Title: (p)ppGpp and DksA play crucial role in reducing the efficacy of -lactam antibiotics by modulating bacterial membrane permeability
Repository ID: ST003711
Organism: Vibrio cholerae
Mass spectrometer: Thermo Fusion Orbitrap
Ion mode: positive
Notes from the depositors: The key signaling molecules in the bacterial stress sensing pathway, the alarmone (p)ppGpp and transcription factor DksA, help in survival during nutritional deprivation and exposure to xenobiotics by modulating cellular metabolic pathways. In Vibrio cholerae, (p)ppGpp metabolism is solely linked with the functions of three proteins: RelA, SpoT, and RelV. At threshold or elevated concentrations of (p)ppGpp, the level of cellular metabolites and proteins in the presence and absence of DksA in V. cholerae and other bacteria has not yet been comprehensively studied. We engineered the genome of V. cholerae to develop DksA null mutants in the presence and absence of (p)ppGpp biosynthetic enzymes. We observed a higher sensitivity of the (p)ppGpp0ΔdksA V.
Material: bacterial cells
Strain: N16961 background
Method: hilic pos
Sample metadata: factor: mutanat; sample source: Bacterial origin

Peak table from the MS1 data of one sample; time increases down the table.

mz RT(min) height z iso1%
380.9282 5.08 2.8e4 - -
470.8348 5.08 1.8e4 - -
398.8997 5.08 1.6e4 - -
454.8608 5.08 1.6e4 - -
456.8581 5.08 1.4e4 - -
472.8322 5.08 1.4e4 - -
584.4020 5.08 1.3e4 - -
665.3174 5.08 1.1e4 - -
382.9256 5.08 8.8e3 - -
146.1176 5.08 8.1e3 - -
364.9543 5.08 8.0e3 - -
749.4575 5.08 7.7e3 - -
199.1693 5.08 6.1e3 - -
314.2075 5.11 3.7e4 - -
711.5017 5.11 1.5e4 1 56
117.1387 5.11 1.3e4 - -
220.1907 5.11 7.7e3 - -
333.9857 5.11 7.6e3 - -
330.2025 5.11 5.9e3 - -
258.1701 5.11 4.6e3 - -
166.1227 5.14 4.2e4 - -
680.4820 5.14 3.2e4 1 42
148.0427 5.14 1.6e4 - -
396.6466 5.14 1.5e4 - -
260.1492 5.14 8.2e3 - -
192.1747 5.14 6.4e3 - -
318.0118 5.14 5.5e3 - -
248.1857 5.14 5.1e3 - -
323.2986 5.14 4.9e3 - -
174.1489 5.17 3.9e4 - -
276.1079 5.17 2.0e4 - -
431.2865 5.17 1.4e4 - -
410.6234 5.17 1.3e4 - -
373.2334 5.17 1.3e4 - -
392.6520 5.17 1.1e4 - -
250.1914 5.17 1.0e4 - -
412.6207 5.17 1.0e4 - -
327.1300 5.17 8.4e3 - -
474.2562 5.17 7.9e3 - -
246.2064 5.17 7.5e3 - -
